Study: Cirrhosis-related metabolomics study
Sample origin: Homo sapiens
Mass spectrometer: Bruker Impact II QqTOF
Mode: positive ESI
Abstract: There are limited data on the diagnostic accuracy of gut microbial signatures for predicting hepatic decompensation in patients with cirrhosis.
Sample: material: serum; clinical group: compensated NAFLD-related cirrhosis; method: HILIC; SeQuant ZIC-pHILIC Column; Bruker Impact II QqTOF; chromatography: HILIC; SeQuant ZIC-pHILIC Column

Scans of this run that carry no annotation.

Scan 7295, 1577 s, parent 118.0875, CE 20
Peak m/z,Relative
118.0868,1000

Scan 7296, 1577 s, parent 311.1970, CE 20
Peak m/z,Relative
311.2002,1000

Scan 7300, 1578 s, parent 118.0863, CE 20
Peak m/z,Relative
118.0864,1000

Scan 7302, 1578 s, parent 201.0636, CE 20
Peak m/z,Relative
101.0082,907
119.0193,1000
137.0309,486

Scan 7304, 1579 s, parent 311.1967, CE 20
Peak m/z,Relative
311.2021,1000

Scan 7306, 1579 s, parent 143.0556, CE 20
Peak m/z,Relative
83.0214,1000

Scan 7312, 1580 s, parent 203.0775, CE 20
Peak m/z,Relative
101.0084,1000
119.0199,893
137.0311,646

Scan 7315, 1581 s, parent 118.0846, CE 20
Peak m/z,Relative
72.0809,562
118.0868,1000

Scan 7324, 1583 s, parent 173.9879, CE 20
Peak m/z,Relative
118.0877,1000

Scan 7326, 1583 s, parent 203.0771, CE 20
Peak m/z,Relative
101.0086,1000
119.0196,924
137.0315,641

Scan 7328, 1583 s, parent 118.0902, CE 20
Peak m/z,Relative
118.0868,1000

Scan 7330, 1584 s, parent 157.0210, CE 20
Peak m/z,Relative
98.9749,1000

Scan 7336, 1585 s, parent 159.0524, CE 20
Peak m/z,Relative
98.9757,1000

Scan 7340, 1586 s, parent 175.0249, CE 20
Peak m/z,Relative
98.9747,1000

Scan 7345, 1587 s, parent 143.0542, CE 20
Peak m/z,Relative
83.0216,1000

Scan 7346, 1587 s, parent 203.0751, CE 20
Peak m/z,Relative
101.0084,738
119.0200,1000
137.0303,629

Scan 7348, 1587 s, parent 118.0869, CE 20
Peak m/z,Relative
118.0861,1000

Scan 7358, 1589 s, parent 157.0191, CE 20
Peak m/z,Relative
98.9765,1000

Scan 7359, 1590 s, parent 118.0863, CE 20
Peak m/z,Relative
118.0868,1000

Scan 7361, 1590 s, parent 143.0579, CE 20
Peak m/z,Relative
83.0220,1000

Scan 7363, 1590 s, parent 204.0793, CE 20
Peak m/z,Relative
101.0081,1000
119.0213,929

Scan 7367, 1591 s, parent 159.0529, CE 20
Peak m/z,Relative
98.9759,1000

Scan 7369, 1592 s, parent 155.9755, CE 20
Peak m/z,Relative
98.9755,1000

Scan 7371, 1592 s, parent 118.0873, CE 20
Peak m/z,Relative
72.0800,491
118.0880,1000

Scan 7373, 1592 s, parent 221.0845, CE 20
Peak m/z,Relative
98.9756,1000

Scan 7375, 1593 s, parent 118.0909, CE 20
Peak m/z,Relative
72.0810,1000

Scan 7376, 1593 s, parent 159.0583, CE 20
Peak m/z,Relative
98.9745,1000

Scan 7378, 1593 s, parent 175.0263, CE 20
Peak m/z,Relative
118.0865,1000

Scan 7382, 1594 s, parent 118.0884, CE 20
Peak m/z,Relative
118.0866,1000

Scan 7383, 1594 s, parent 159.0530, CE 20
Peak m/z,Relative
98.9752,1000

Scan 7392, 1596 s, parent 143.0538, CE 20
Peak m/z,Relative
83.0212,1000

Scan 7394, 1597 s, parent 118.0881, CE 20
Peak m/z,Relative
118.0872,1000

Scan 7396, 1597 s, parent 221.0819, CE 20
Peak m/z,Relative
98.9760,1000

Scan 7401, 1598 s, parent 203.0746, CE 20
Peak m/z,Relative
101.0081,1000
119.0197,889
137.0311,500

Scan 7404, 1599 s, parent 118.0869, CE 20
Peak m/z,Relative
118.0869,1000

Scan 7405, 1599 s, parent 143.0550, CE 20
Peak m/z,Relative
83.0218,1000

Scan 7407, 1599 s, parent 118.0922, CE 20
Peak m/z,Relative
118.0874,1000

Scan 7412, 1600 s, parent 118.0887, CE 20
Peak m/z,Relative
118.0871,1000

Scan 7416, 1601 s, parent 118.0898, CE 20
Peak m/z,Relative
118.0876,1000

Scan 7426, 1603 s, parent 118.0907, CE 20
Peak m/z,Relative
118.0875,1000

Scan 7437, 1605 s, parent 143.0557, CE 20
Peak m/z,Relative
83.0217,1000

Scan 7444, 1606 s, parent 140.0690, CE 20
Peak m/z,Relative
83.0221,1000

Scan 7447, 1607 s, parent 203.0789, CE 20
Peak m/z,Relative
101.0080,762
119.0203,1000
137.0309,587

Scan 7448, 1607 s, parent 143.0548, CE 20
Peak m/z,Relative
83.0219,1000

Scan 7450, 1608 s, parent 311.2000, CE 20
Peak m/z,Relative
311.2018,1000

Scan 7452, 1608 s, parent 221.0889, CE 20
Peak m/z,Relative
98.9759,1000

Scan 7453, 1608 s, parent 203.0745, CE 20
Peak m/z,Relative
101.0086,743
119.0194,1000
137.0318,472

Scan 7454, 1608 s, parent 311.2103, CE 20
Peak m/z,Relative
311.1967,1000

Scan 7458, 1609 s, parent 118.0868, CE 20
Peak m/z,Relative
118.0870,1000

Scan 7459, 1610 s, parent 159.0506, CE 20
Peak m/z,Relative
98.9755,1000

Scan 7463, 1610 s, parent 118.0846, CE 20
Peak m/z,Relative
118.0870,1000

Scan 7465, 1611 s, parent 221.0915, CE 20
Peak m/z,Relative
98.9761,1000

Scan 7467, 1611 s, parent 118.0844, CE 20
Peak m/z,Relative
118.0867,1000

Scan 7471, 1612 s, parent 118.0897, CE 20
Peak m/z,Relative
118.0869,1000

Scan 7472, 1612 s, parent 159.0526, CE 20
Peak m/z,Relative
98.9754,1000

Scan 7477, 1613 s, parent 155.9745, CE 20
Peak m/z,Relative
98.9751,1000

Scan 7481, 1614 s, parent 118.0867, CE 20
Peak m/z,Relative
118.0870,1000

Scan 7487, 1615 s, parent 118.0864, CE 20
Peak m/z,Relative
118.0875,1000

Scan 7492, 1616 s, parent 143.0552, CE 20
Peak m/z,Relative
83.0220,1000

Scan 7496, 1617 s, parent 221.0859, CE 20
Peak m/z,Relative
98.9752,1000
